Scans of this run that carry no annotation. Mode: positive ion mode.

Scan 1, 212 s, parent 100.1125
55.0580 100
83.0878 70
100.1144 57

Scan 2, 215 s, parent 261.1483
71.9568 12
98.9754 100
99.9790 40
100.1132 7
140.0023 49
140.9587 12
141.0048 23
141.0157 6
158.9978 40
159.0327 37
159.9984 19
160.0352 23
200.0508 28
200.9792 14
201.0562 10
201.0712 17

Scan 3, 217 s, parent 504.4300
59.0628 6
133.0605 4
165.0901 6
205.1313 5
428.3652 100
446.3749 42
504.4291 53

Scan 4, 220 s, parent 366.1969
88.0799 4
88.1152 15
181.0631 6
201.0440 11
223.1114 8
279.0963 100
305.9388 8
324.1798 18

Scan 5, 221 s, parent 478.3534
88.0761 46
88.1135 100
391.2845 7
478.3537 47

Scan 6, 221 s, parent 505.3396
59.0630 23
100.1124 4
115.0878 5
133.0664 2
188.1536 3
236.9800 2
406.2246 3
428.3435 4
429.3607 4
447.3658 2
447.3932 3
505.3408 100

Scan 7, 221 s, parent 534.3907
83.0900 3
88.0779 24
88.1135 35
100.1124 9
397.0334 8
427.0937 7
433.1357 8
435.2300 14
439.1206 25
451.1897 6
517.2403 11
534.3879 100

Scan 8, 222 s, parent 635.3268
163.1121 3
215.1437 1
219.1759 4
223.0537 1
241.1919 1
271.2014 2
279.1185 1
297.1273 1
361.0925 2
467.1418 8
523.2006 15
579.2625 22
635.3257 100

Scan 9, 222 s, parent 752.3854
88.1111 2
100.1121 11
184.0717 2
354.1820 1
630.1547 1
652.3615 3
653.3340 3
653.3756 9
667.4714 2
752.3914 100

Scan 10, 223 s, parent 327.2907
88.1137 16
98.9848 86
100.1099 33
152.0626 48
153.0666 12
174.9920 100
215.0267 50
227.0841 16
229.1070 18
233.0385 39
240.1678 19
250.9978 65
251.0459 19
285.1377 11
309.2755 29
310.1664 31
310.2090 12
310.2587 12

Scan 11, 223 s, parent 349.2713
84.0881 4
98.9857 3
229.0753 4
265.1592 11
266.1518 3
286.8940 8
286.9483 8
296.9201 11
307.1750 3
314.9319 14
349.2736 100

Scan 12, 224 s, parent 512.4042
133.0882 14
155.0735 7
177.0884 22
327.1810 13
327.2128 6
363.3246 6
379.3586 24
389.3392 15
407.3584 9
421.3661 50
433.3477 8
449.3627 24
459.3391 9
467.3675 13
467.3838 8
477.3563 21
495.3656 49
512.3970 100

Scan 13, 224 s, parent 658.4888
100.1138 8
133.0664 2
147.1144 1
177.0915 26
459.2534 4
559.2968 5
559.3173 5
597.4217 3
598.4192 11
622.4653 1
641.3941 3
641.5275 4
656.3909 1
658.4875 100

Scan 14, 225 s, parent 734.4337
100.1139 4
184.0757 2
219.1764 2
523.1970 1
579.2551 4
616.1746 29
635.2844 1
635.3261 15
674.2176 9
674.3810 2
734.4322 100

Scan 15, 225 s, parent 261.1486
59.0632 7
98.9763 100
99.9739 8
99.9818 6
140.0030 32
141.0021 8
158.9948 39
159.0330 16
160.0028 11
160.0366 44
201.0691 18
220.0636 5
220.0946 9

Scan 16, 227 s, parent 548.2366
101.0412 5
117.0376 7
119.0861 4
133.0139 6
159.0845 14
175.0624 16
191.0559 5
217.1253 100
266.9952 8
291.1443 31
355.0720 30
507.1180 4
531.2125 25
531.2681 11
531.2895 4
531.4432 6
548.2378 56

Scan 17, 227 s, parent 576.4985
100.1130 4
279.2313 34
375.3260 4
523.4582 6
541.4586 14
559.4728 100
576.4953 80

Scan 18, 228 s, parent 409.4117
71.0885 5
100.1141 5
149.0240 100
150.0268 38
167.0325 11
168.0356 5
280.1635 12
310.3107 74
392.2896 88

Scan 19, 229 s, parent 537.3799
59.0659 4
69.0365 5
81.0772 4
111.0421 5
129.0588 10
135.0771 6
147.0683 5
239.2420 16
282.0589 6
385.2942 100
403.3056 86
438.3710 10
519.3608 13
519.3805 13
537.3740 68

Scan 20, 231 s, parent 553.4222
59.0618 8
59.0674 2
89.0562 3
100.1172 5
372.1040 12
377.1935 6
489.4594 7
493.3453 14
499.4584 14
517.4695 33
553.4202 100

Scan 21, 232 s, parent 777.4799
163.1113 4
179.1089 10
217.1549 6
219.1739 51
468.2115 4
468.2302 6
524.2732 21
592.2659 6
616.1815 7
618.1824 12
630.3102 7
648.3281 38
686.3749 8
704.3909 18
717.2919 4
742.4453 11
759.5352 5
777.4828 100

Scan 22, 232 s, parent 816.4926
59.0632 3
100.1100 1
184.0743 33
185.0755 3
490.3920 3
676.4474 4
754.3372 2
756.3146 2
758.4615 2
758.5773 2
780.5486 2
798.5167 4
798.5591 33
816.4964 100

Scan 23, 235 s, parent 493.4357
59.0638 54
83.0870 8
100.1125 53
101.1162 28
102.1289 100
103.0848 10
103.1310 33
149.0288 8
251.0591 9
307.1127 13
308.1156 15
363.1790 10
364.1733 39
394.2448 18
420.2303 12
476.1886 12
476.3040 63
493.4338 94

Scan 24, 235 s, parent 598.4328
319.1973 4
405.3744 73
429.3705 6
527.4861 9
545.3583 3
545.3860 6
545.4903 17
563.4934 12
581.3913 4
581.4172 7
581.5134 24
598.4276 100

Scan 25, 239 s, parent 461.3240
59.0677 3
100.1136 2
211.1429 5
340.9729 3
383.2160 5
383.3251 4
383.3458 5
417.3309 28
417.3435 4
443.3952 12
461.3205 100

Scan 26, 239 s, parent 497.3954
59.0640 17
100.1221 6
184.0736 2
377.0684 3
497.3982 100

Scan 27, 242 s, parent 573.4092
59.0647 7
119.0854 13
119.0930 2
161.1346 29
178.0987 3
263.1280 17
321.2333 13
439.2400 3
514.3309 2
573.4094 100

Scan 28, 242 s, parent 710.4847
59.0633 50
100.1141 82
119.0862 24
171.0798 13
531.2733 57
611.2830 100
611.3240 11
611.4113 11
611.4329 31
611.4525 13
625.4189 13
625.4330 27
665.3553 66
666.3874 36
666.4191 20
692.4594 12
693.3654 23
708.2259 16

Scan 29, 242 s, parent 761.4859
179.1062 4
219.1749 83
688.3979 4
744.4565 10
761.4841 100

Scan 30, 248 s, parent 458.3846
88.0778 34
88.1135 100
100.1088 12
360.9579 8
398.3164 9
441.2997 5
458.3799 88

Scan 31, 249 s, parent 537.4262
59.0631 18
151.0751 1
417.2900 9
433.2975 16
436.2324 4
438.3826 6
477.3293 5
519.3701 10
537.4208 100

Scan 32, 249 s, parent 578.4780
100.1118 6
251.1636 3
265.1772 3
279.1959 3
279.2305 3
280.2350 4
293.2125 4
335.2668 3
348.1821 3
417.3549 4
419.3505 16
460.3098 4
461.3678 13
479.3729 70
525.4639 7
543.4766 20
561.4879 66
578.4806 100

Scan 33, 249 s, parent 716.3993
119.0880 18
244.9939 18
271.1129 5
431.2214 11
431.2431 11
451.1647 55
497.1834 7
507.2233 30
507.2415 19
563.2833 23
565.2720 6
565.2982 20
565.3210 13
581.4564 6
616.1723 18
617.1799 100
617.3313 24
699.3777 67

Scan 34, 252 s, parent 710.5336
100.1139 5
119.0847 5
133.0653 4
219.1799 1
237.1648 4
279.1208 2
307.1194 4
411.1776 3
441.1891 3
531.2801 3
545.2515 3
611.3998 1
611.4319 8
625.4565 1
650.4338 2
665.3466 17
666.4346 1
710.5325 100

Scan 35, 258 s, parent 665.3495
100.1116 13
119.0869 75
133.0640 53
235.1484 12
237.1633 100
279.1187 14
279.1333 17
307.1169 15
411.1764 17
429.2106 16
441.1895 8
441.2138 13
531.2678 21
545.2748 9
545.3358 12
565.3932 9
566.4340 9
605.2674 25

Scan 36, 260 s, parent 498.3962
88.1135 5
100.1136 25
199.0751 11
299.1599 26
344.9399 10
372.9723 33
399.2510 100
463.1067 8
463.4137 5
481.4676 5
498.3995 34

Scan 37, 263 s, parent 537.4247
59.0635 43
100.1128 14
281.0526 15
282.0501 28
365.1639 6
372.9360 10
385.3016 6
386.2958 16
438.2481 5
438.2717 5
477.2322 5
477.3293 7
502.3512 23
502.4450 6
519.3660 8
520.1380 13
520.3774 26
537.4215 100

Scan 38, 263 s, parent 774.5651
184.0727 22
756.5513 79
774.5588 100

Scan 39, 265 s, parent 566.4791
88.1140 12
100.1137 20
159.0829 11
171.0632 17
323.3283 17
373.0989 16
379.3581 71
381.3341 100
407.3560 21
415.2816 17
419.3503 15
421.3696 96
431.3507 12
449.3612 36
467.3743 25
479.3748 15
513.4474 10
548.3774 12

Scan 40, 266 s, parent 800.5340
184.0720 19
782.5654 100

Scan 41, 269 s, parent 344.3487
98.9857 10
174.9915 9
215.0258 6
250.9998 10
251.0480 4
327.0072 24
327.0775 100
327.2051 11
344.3508 93

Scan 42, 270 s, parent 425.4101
88.0766 69
88.1138 100
326.2786 9
425.4121 66

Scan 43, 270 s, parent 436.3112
71.0862 6
100.1104 6
113.1294 7
149.0234 78
167.0331 15
261.1414 6
279.1566 15
296.1987 6
353.1690 6
353.2155 6
374.2798 16
376.2888 97
391.2867 85
418.3502 7
419.1650 85
419.1921 5
419.3221 17
436.3069 100

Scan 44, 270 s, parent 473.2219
147.0201 11
165.0313 5
229.0013 4
305.0319 5
361.0964 12
417.1585 100
473.2217 45

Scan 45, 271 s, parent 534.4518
83.0887 12
100.1124 27
309.2144 16
337.2331 24
397.0260 9
417.3379 12
427.0966 21
433.1548 58
435.3205 9
435.3452 60
439.1300 38
452.3730 27
452.3866 11
474.3029 6
499.3162 7
517.2257 27
517.3505 10
534.4479 100

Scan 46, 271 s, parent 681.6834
100.1173 9
344.3507 100
621.2882 8
621.2997 9
621.3124 46
621.3526 17
621.3942 11
621.4221 56
664.4428 8
664.4726 23
681.6913 28

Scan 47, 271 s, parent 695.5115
74.1004 2
512.4426 17
580.5344 14
635.3568 2
636.4354 27
660.4478 1
695.5057 100

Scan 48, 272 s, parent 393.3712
57.0731 4
58.0751 4
67.0556 5
71.0892 6
100.1158 12
109.1024 56
127.0943 7
149.0228 80
150.0269 76
151.0283 56
167.0347 10
168.0448 10
169.0351 3
263.1542 4
267.2698 5
281.1691 5
310.1794 8
393.3754 100

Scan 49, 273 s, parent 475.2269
147.0205 8
362.0995 5
363.1008 7
417.1575 7
418.1611 30
419.1649 100
475.2273 64

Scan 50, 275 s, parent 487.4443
59.0645 45
88.1132 11
97.0750 4
101.1153 2
145.1027 6
367.2806 5
427.2430 10
427.3641 5
469.3408 21
469.3695 21
487.4497 100

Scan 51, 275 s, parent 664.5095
59.0629 2
83.0886 1
88.0773 1
100.1131 14
413.3216 7
413.3396 3
431.3425 10
565.4141 6
605.3030 3
605.3168 3
606.3227 8
608.1133 1
611.4452 2
619.2999 2
647.4036 1
647.4287 4
647.5364 1
664.5167 100

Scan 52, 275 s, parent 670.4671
119.0855 11
151.1498 2
239.2385 1
311.2670 1
357.2660 4
367.2852 2
385.2943 3
385.3144 1
487.3435 2
491.3357 6
505.3261 2
505.3431 6
610.4248 1
625.4048 25
653.4454 4
653.5428 1
670.4669 100

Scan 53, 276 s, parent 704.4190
399.1397 4
605.3170 100
643.2891 14
644.3000 57
704.4188 44

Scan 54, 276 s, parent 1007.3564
479.0755 5
643.2821 2
895.2316 41
951.2971 31
1007.3615 100

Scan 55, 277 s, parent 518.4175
83.0870 5
100.1137 46
361.1889 10
417.2388 3
417.2587 4
473.3174 19
518.4200 100

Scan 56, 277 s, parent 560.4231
88.0787 21
88.1146 100
473.3173 48

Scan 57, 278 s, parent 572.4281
83.0882 2
100.1121 18
305.1333 5
361.2015 12
417.2547 4
473.3209 10
555.4107 8
572.4260 100

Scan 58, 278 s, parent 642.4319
512.1918 8
513.1974 12
568.2566 5
569.2587 11
625.3229 100

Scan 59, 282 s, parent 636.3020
265.0904 13
321.1522 4
323.1776 6
337.1546 10
453.1244 7
565.2540 15
619.2925 100
621.3026 96
636.3054 45

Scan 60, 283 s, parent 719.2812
99.0933 1
184.0731 18
367.0972 1
659.2610 2
701.5608 2
719.2756 100

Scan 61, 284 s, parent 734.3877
114.0930 8
509.1813 10
565.2513 5
621.3111 70
674.2338 3
717.4825 3
734.3925 100

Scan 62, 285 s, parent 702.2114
184.0728 3
207.0315 4
223.0627 12
266.9993 11
281.0516 16
297.0827 8
315.0953 3
341.0180 23
355.0697 49
371.1006 47
429.0907 35
445.1197 30
519.1348 3
643.2994 4
644.2928 4
667.1711 11
667.2026 3
702.2124 100

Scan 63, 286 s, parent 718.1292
97.0755 63
98.0940 8
98.1008 26
100.1138 100
128.9545 22
184.0706 78
685.2333 50

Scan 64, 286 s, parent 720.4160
83.0867 1
100.1131 17
184.0734 1
509.1834 1
565.2458 1
621.3086 16
718.1115 1
720.4122 100

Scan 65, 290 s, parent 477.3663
59.0627 43
215.1447 7
223.0527 5
271.2057 6
279.1147 10
305.0326 4
335.1806 18
361.0985 15
378.2151 2
394.1961 4
394.2314 5
405.2339 2
417.1595 40
460.2593 2
460.2822 2
477.3694 100

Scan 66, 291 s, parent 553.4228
59.0629 29
88.1162 3
89.1228 1
100.1155 3
371.2309 3
421.1726 3
454.3146 2
481.2202 9
493.2252 5
493.2559 3
493.3443 3
500.4507 5
517.4974 4
518.4578 4
535.3936 3
553.4189 100

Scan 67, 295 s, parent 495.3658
125.0593 10
153.0531 20
169.0499 6
413.2650 23
419.3532 100
495.3665 86

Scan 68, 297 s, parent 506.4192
74.0992 11
88.0769 30
88.1139 60
100.1160 9
113.0580 3
116.1101 10
377.2180 4
407.2304 4
423.2148 29
448.4039 4
464.4023 8
489.3358 38
504.6700 4
506.4185 100

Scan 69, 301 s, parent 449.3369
59.0632 58
100.1095 6
165.0917 2
350.3313 4
366.1930 13
431.3954 4
449.3383 100

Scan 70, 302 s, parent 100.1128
55.0578 100
83.0875 77
100.1140 64

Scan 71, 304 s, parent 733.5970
184.0728 29
675.5432 100
733.5952 15

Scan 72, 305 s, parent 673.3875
100.1142 36
184.0728 60
413.2595 12
476.0124 52
497.2781 40
574.4047 85
574.4211 64
673.3842 100

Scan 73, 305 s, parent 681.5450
468.4787 2
474.4697 1
492.4824 2
498.4847 13
509.1882 2
565.2423 1
621.3132 11
622.4790 26
639.3247 1
681.5540 100

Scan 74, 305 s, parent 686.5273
184.0735 30
514.4633 18
638.4498 38
675.5424 100
686.5310 32

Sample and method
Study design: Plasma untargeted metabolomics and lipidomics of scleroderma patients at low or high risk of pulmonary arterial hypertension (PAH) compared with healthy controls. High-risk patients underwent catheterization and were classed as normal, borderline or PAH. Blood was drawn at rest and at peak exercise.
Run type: pooled QC
Method: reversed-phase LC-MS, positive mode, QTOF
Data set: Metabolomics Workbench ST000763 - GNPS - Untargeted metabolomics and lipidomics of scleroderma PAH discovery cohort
